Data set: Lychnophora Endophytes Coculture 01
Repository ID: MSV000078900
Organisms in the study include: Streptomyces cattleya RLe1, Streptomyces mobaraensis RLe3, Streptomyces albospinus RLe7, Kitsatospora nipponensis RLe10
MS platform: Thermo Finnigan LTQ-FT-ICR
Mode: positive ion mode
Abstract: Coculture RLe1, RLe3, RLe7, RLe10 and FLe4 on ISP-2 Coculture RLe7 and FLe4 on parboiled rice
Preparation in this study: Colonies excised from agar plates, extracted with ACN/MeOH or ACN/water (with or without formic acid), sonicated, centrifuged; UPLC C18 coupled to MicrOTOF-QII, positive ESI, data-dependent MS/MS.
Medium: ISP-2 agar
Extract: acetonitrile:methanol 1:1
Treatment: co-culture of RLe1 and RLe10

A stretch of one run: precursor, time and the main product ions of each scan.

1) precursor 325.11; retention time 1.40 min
strong (>30%): 144.965 270.963 288.986
medium (5-30%): 85.044 127.062 195.099 211.213 281.175 295.052 305.280 306.268 307.215 308.214 309.143 310.305 314.074 314.996 315.971

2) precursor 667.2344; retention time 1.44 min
strong (>30%): 325.108 353.107 486.838 509.155 607.372 647.233 648.262 649.261 650.238 651.278
medium (5-30%): 324.401 429.222 475.267 494.082 494.970 496.006 630.286 635.216

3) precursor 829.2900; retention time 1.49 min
strong (>30%): 485.007 486.922 648.988 809.249 810.267 811.334 812.287
medium (5-30%): 325.121 486.172 527.205 648.264 665.515 783.134 792.309 793.326 794.401 795.406 797.194

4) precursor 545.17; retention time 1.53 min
strong (>30%): 365.141
medium (5-30%): 514.277 525.151 526.356 527.306 528.235 529.413
weak (<5%): 203.116 372.189 381.119 413.246 415.185 453.350 454.273 455.111 500.085 509.027 513.125

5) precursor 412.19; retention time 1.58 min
strong (>30%): 276.157 293.118 394.193
medium (5-30%): 277.144 281.168 294.161 311.140 351.185 366.392 367.282 376.318 392.164 393.285 395.226
weak (<5%): 338.276 352.257 353.169 377.225

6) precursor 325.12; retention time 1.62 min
strong (>30%): 144.985 270.969 289.013
medium (5-30%): 85.059 126.970 195.107 211.111 272.079 277.083 279.211 281.154 295.013 305.141 306.095 307.111 308.106 309.109 310.125

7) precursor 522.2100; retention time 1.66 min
strong (>30%): 324.978 486.817 503.238 504.203 505.182
medium (5-30%): 298.748 299.874 341.214 351.379 357.294 430.527 431.969 434.174 486.044 488.008 489.107 502.237 506.196

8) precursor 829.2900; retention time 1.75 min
strong (>30%): 486.727 648.804 795.386 809.215 810.297 811.326 812.301
medium (5-30%): 325.177 485.104 527.202 647.224 656.011 667.062 791.406 792.295 793.334 796.398 813.360

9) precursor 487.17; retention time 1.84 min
strong (>30%): 324.954 425.133 426.222 467.213 468.209 469.237 470.212
medium (5-30%): 281.117 314.365 371.245 395.470 396.413 423.218 427.192 437.235 449.228 455.082 471.216

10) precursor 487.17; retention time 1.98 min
strong (>30%): 425.120 467.188 468.229 469.259
medium (5-30%): 281.123 325.118 371.215 395.382 396.373 412.243 426.167 427.174 437.209 449.169 450.215 455.119 470.293 471.299

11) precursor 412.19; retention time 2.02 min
strong (>30%): 276.173 293.110 393.302 394.217
medium (5-30%): 277.149 281.226 294.140 311.163 338.340 350.401 351.138 353.130 366.383 367.248 376.291 392.171 395.238
weak (<5%): 352.136

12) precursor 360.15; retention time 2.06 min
strong (>30%): 324.967 342.183 343.181
medium (5-30%): 147.183 148.136 211.046 213.079 227.156 228.207 229.136 245.104 271.172 272.086 281.098 326.074 340.221 341.182 344.193

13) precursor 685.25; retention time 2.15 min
strong (>30%): 486.886 581.249 648.948 668.315
medium (5-30%): 325.042 343.118 353.167 409.271 434.301 486.249 505.038 515.101 538.257 643.268 648.338 665.320 666.257 667.274

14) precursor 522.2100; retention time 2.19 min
strong (>30%): 325.000 486.764 503.231 504.180 505.123
medium (5-30%): 298.809 299.836 341.181 349.413 357.234 387.138 431.037 431.967 434.130 485.466 489.260 502.281 506.212

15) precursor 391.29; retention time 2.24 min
strong (>30%): 149.099 243.136 371.228 372.206 373.140 374.113
medium (5-30%): 112.914 147.093 205.060 219.111 242.133 244.133 245.238 258.206 260.329 261.094 279.012 300.263

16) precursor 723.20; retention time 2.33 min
strong (>30%): 381.065 706.397
medium (5-30%): 219.156 309.249 379.063 409.207 519.261 590.957 624.515 662.530 702.554 703.585 704.413 705.303 707.436
weak (<5%): 365.166 520.255 543.133

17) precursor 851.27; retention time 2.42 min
strong (>30%): 671.224 689.265 791.283
medium (5-30%): 509.215 527.211 672.241 678.553 690.275 691.278 792.261 793.337 831.460 832.589 833.319 834.273
weak (<5%): 528.226 597.231 677.615

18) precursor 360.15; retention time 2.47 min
strong (>30%): 325.051 342.170 343.181
medium (5-30%): 147.078 148.138 213.116 227.105 228.147 229.116 245.125 272.106 281.113 326.073 340.153 341.177 344.194 349.038 350.065

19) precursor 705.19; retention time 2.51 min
strong (>30%): 533.310 543.214 614.215 669.496 670.371 684.585 685.454 686.393 687.319 688.342
medium (5-30%): 361.244 362.238 363.136 525.205 531.996 541.268 645.167 672.331

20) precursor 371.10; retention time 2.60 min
strong (>30%): 281.170 355.111
medium (5-30%): 239.161 256.112 258.971 277.023 291.072 308.991 337.078 338.171 339.083 339.984 351.139 352.222 353.203 354.312 356.080 360.411

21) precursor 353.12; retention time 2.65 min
strong (>30%): 261.081 263.214 272.054 275.097 293.008 319.049 321.112 335.132 336.306 337.046
medium (5-30%): 224.063 262.097 264.106 272.934 322.098 333.123 334.164 338.009

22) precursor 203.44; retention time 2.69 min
strong (>30%): 86.051 185.120 186.154 187.056 188.056
medium (5-30%): 72.049 87.060 116.036 129.040 130.071 132.083 134.041 157.035 158.050 170.871 175.145 183.045
weak (<5%): 147.107

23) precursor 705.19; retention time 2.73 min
strong (>30%): 670.405 684.459 685.442 686.425 687.373 688.438
medium (5-30%): 361.152 362.114 509.224 525.135 532.340 533.331 542.443 543.201 614.213 645.225 669.444 671.501

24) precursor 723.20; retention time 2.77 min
strong (>30%): 381.113 703.518 704.372 706.398
medium (5-30%): 219.174 309.345 379.192 380.422 409.210 519.186 520.346 590.733 591.384 624.506 662.462 702.506 705.315 707.460

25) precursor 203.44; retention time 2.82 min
strong (>30%): 86.027 185.045 187.040 188.064 193.882
medium (5-30%): 71.991 87.120 129.069 130.021 132.060 134.088 157.103 175.060 183.198 184.078 186.046 192.924 194.834

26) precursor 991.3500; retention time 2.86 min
strong (>30%): 486.790 541.132 647.182 648.689 810.904 971.336 972.414 973.465 974.454
medium (5-30%): 325.164 485.252 737.198 810.243 813.334 829.061 863.339 957.280 960.347

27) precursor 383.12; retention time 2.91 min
strong (>30%): 203.086
medium (5-30%): 252.077 268.184 292.957 351.163 363.065 364.166 365.155 366.178 367.160 372.102 372.967
weak (<5%): 201.173 251.166 292.182 323.021 338.336 368.174

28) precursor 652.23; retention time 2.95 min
strong (>30%): 353.196 471.109 632.253 633.242 634.160 635.157 636.135
medium (5-30%): 479.498 537.267 554.225 560.964 591.332 606.522 617.385 619.304 623.385 624.497 637.251

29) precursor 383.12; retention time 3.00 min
strong (>30%): 202.997
medium (5-30%): 268.183 293.064 351.099 363.154 364.156 365.229 366.215 367.108
weak (<5%): 252.152 281.123 291.067 292.106 321.041 336.405 338.378 362.243 368.040

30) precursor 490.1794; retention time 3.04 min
strong (>30%): 148.029 470.391 471.132 472.171 473.171
medium (5-30%): 130.127 147.078 276.185 309.194 318.253 326.155 327.163 373.152 399.082 400.107 456.177 457.132 474.205

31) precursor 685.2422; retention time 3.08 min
strong (>30%): 486.818 581.302 648.790 666.297 667.260 668.332
medium (5-30%): 324.976 342.261 343.133 353.161 434.073 504.908 513.956 515.140 538.252 643.302 650.199 665.264

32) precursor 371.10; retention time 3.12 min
strong (>30%): 277.027 281.157 291.006 309.029 337.071 351.161 352.187 353.192 354.399 355.120
medium (5-30%): 239.145 272.199 338.108 339.055 339.913 360.054 361.032 361.799

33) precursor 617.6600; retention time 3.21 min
strong (>30%): 293.119 557.320 585.260 597.306 598.282 599.277 600.285 601.308
medium (5-30%): 437.217 444.370 445.385 526.209 527.150 531.333 559.274 567.306 583.298 586.237

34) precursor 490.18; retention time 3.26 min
strong (>30%): 148.048 470.410 471.153 472.164 473.269
medium (5-30%): 130.036 147.190 276.112 309.183 319.319 327.123 398.339 399.279 400.389 455.305 456.125 458.190 474.330

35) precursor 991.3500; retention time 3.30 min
strong (>30%): 475.270 541.189 647.123 945.480 957.226 971.327 972.358 973.321 974.466
medium (5-30%): 486.419 647.961 648.866 827.313 934.714 946.451 955.117 958.388 965.831

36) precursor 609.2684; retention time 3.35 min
strong (>30%): 203.080 407.165 590.688
medium (5-30%): 186.150 204.177 221.965 324.968 406.215 408.183 549.360 576.353 591.372 592.199 593.313 594.288
weak (<5%): 437.304 438.339 578.275

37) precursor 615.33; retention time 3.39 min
strong (>30%): 443.286 524.387 585.271 595.225 596.279 597.225 598.349
medium (5-30%): 444.172 444.876 523.451 525.326 567.013 569.147 577.254 578.378 579.318 581.263 599.335

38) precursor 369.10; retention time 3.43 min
strong (>30%): 277.022 291.083 309.060 335.091 337.121 349.116 350.142 351.164 352.153
medium (5-30%): 201.062 205.070 278.055 278.970 307.168 338.097 353.063 357.962 358.954

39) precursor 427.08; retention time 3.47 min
strong (>30%): 367.013
medium (5-30%): 281.244 293.191 312.204 320.971 335.323 336.326 337.363 345.300 353.226 362.208 367.996 381.074 407.134 408.244 409.256 410.281 411.303

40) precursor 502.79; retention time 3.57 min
strong (>30%): 483.242 484.197 485.260 486.303 487.234 489.432 493.721
medium (5-30%): 272.176 321.018 371.254 387.208 400.284 412.151 441.006 443.189 457.806 471.135 482.564

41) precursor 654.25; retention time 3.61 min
strong (>30%): 593.276 636.407 637.324
medium (5-30%): 267.239 268.138 311.142 365.210 537.290 591.251 594.382 595.335 619.351 623.408 634.457 635.341 638.329
weak (<5%): 554.305 633.602

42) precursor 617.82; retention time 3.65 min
strong (>30%): 585.236 597.237 598.282 599.282 600.275 601.271
medium (5-30%): 276.225 293.123 437.209 445.118 446.276 469.161 527.140 557.320 559.248 582.246 584.379 586.201

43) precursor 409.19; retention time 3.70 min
strong (>30%): 362.355 389.162 390.190 391.172 392.213 393.304
medium (5-30%): 245.127 277.045 289.126 317.381 318.299 319.269 338.260 350.153 351.060 367.407 376.325 398.429

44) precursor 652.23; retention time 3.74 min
strong (>30%): 353.117 632.233 633.225 634.248 635.332
medium (5-30%): 309.276 324.940 479.434 537.242 561.058 562.156 589.313 591.236 618.267 619.250 620.279 624.070 636.334

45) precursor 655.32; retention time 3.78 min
strong (>30%): 593.349 636.421 637.355 638.336
medium (5-30%): 268.216 403.400 483.994 537.298 591.141 594.391 595.355 619.253 624.388 635.358 639.339
weak (<5%): 267.101 365.256 644.005

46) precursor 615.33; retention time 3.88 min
strong (>30%): 443.148 443.855 524.300 595.298 596.306 597.304 598.350
medium (5-30%): 499.230 525.307 554.342 567.137 569.203 570.153 578.285 579.240 583.338 585.225 599.376

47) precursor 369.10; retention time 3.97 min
strong (>30%): 276.997 291.108 308.953 335.064 337.096 349.083 350.174 351.214 352.229
medium (5-30%): 201.054 202.087 272.209 278.016 278.959 307.123 336.381 338.075 353.141

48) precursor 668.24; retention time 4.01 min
strong (>30%): 325.044 486.890 648.233 649.232 650.233 651.358 652.220 657.962
medium (5-30%): 326.084 400.349 429.050 486.185 488.016 489.128 504.824 509.226 607.314 655.267

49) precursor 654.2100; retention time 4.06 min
strong (>30%): 593.381 637.315
medium (5-30%): 365.144 537.284 591.187 594.377 595.326 619.266 634.399 635.339 636.300 638.322
weak (<5%): 267.109 268.158 403.204 554.405 596.265 624.396

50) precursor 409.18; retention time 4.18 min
strong (>30%): 389.198 390.177 391.204 392.206 393.339
medium (5-30%): 245.156 277.133 281.165 289.128 318.306 319.289 338.390 351.159 362.304 363.260 367.361 376.312 399.487

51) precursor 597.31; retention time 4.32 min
strong (>30%): 515.223 561.264 577.262 579.245 580.275
medium (5-30%): 425.148 426.091 427.028 433.256 434.287 506.345 507.350 515.976 543.218 562.296 563.264 566.344 578.234

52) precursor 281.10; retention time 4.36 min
strong (>30%): 135.055 200.152 204.897 221.040 233.090 245.011 251.026 262.154 263.102 264.162 271.962
medium (5-30%): 120.050 150.151 203.061 235.074 261.330 265.087 272.719

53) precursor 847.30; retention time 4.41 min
strong (>30%): 486.828 527.170 596.187 648.802 666.692 810.876 827.402 828.378 829.368 830.396
medium (5-30%): 324.929 342.141 597.063 674.758 812.389 813.302 814.348 826.642

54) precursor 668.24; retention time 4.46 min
strong (>30%): 325.062 486.828 648.254 649.300 651.227 652.091 657.910
medium (5-30%): 400.326 429.003 485.920 487.973 489.177 509.171 607.369 632.136 637.337 650.275 655.208

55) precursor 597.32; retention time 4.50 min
strong (>30%): 515.364 561.261 579.238 580.271
medium (5-30%): 425.169 426.131 431.196 433.298 434.364 506.381 507.352 525.155 543.205 562.282 563.323 577.288 578.229 581.282

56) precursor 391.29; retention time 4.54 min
strong (>30%): 149.016 260.802 371.173 372.208 373.191 374.248
medium (5-30%): 112.929 147.170 219.129 242.070 243.102 244.147 258.122 276.141 279.012 300.084 355.181 380.458

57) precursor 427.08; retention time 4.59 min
strong (>30%): 336.293 367.025 409.244
medium (5-30%): 281.112 310.244 312.190 320.995 335.291 337.322 345.264 362.222 367.988 381.095 396.264 407.195 408.262 410.206 411.273

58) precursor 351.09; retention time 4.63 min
strong (>30%): 319.032 332.133 333.098 336.962
medium (5-30%): 259.028 261.018 263.031 272.030 275.112 320.051 321.155 331.191 334.157 335.238 338.081 340.076 340.985 342.062

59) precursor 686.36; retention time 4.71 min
strong (>30%): 486.834 515.362 581.275 582.284 648.925 668.352
medium (5-30%): 324.993 343.107 434.336 504.887 516.325 538.236 596.370 643.293 650.025 666.240 667.309 669.370

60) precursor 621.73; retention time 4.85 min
strong (>30%): 217.120 601.253 602.276 603.247 604.269
medium (5-30%): 324.990 407.287 449.550 489.266 531.204 557.339 558.602 559.347 586.342 587.279 589.288 605.298 606.408

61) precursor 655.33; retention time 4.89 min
strong (>30%): 593.332 637.283 638.332
medium (5-30%): 267.127 268.198 483.867 537.201 594.367 595.399 619.207 624.377 635.190 636.193 639.314
weak (<5%): 313.257 365.156 403.181 591.306

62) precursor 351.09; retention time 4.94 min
strong (>30%): 319.053 331.167 332.211 333.177 336.943
medium (5-30%): 217.107 261.137 263.097 272.131 275.119 281.091 293.039 320.095 321.126 334.236 335.202 338.064 340.359

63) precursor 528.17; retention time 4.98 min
strong (>30%): 347.117 365.126 467.135
medium (5-30%): 348.110 366.139 468.172 508.381 509.212 510.164 511.143
weak (<5%): 349.155 367.179 437.368 469.209 497.223 512.137

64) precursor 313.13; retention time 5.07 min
strong (>30%): 132.129 166.065 281.126 293.087 294.120 295.106 296.112
medium (5-30%): 115.987 175.107 197.085 199.080 222.976 253.086 264.247 279.119 297.110 303.113 304.343

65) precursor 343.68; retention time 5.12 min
strong (>30%): 106.000 162.094 228.127 324.236 325.203 326.206 327.206
medium (5-30%): 116.037 175.211 211.117 213.113 227.149 229.137 231.082 264.140 291.222 310.210 334.368

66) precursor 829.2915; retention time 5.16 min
strong (>30%): 324.967 486.902 648.764 666.824 811.357
medium (5-30%): 486.246 504.558 649.966 658.413 668.149 733.352 750.436 769.148 797.257 798.205 810.242 812.343 813.282

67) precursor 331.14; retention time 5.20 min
strong (>30%): 148.045 199.040 213.045 214.103 239.172 253.054 299.031 311.080 312.286 313.140 314.176 315.237 320.035
medium (5-30%): 116.037 147.162 185.081 201.111 272.096

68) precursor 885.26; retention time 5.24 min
strong (>30%): 543.180 865.292
medium (5-30%): 527.356 541.209 542.339 690.241 712.266 721.202 767.376 847.285 849.262 850.392 851.363 852.283 864.350 866.319 867.366 868.378

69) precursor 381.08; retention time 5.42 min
strong (>30%): 361.109 362.155 363.153 364.131
medium (5-30%): 201.035 209.794 217.027 247.056 289.162 290.237 292.192 321.150 322.038 345.143 349.232 365.169 369.963 371.005

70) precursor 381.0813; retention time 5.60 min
strong (>30%): 361.131 362.240 363.183 364.105
medium (5-30%): 217.193 247.174 290.095 290.906 321.308 322.233 335.211 345.137 348.316 349.232 365.105 367.131 370.447 371.414

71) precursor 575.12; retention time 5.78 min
strong (>30%): 403.357 419.189 437.178 526.980 555.169 556.261 557.242 558.216
medium (5-30%): 231.123 232.179 455.107 483.270 528.118 529.214 540.263 541.253 542.259 559.193

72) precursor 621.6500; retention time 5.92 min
strong (>30%): 601.258 602.231 603.254 604.231
medium (5-30%): 449.483 489.243 506.313 519.453 531.305 557.318 558.490 559.252 560.287 561.283 575.189 585.320 587.280 605.291

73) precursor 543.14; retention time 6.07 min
strong (>30%): 347.051 370.983 452.205 523.127 524.167 525.204 526.153 527.171
medium (5-30%): 369.968 379.318 381.164 428.376 453.220 482.101 497.183 509.210 511.307 532.022

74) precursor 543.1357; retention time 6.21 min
strong (>30%): 347.154 379.245 381.111 452.220 523.461 524.386 525.319 526.297 527.333
medium (5-30%): 365.193 427.362 428.282 451.387 483.130 497.239 509.170 511.259 522.716
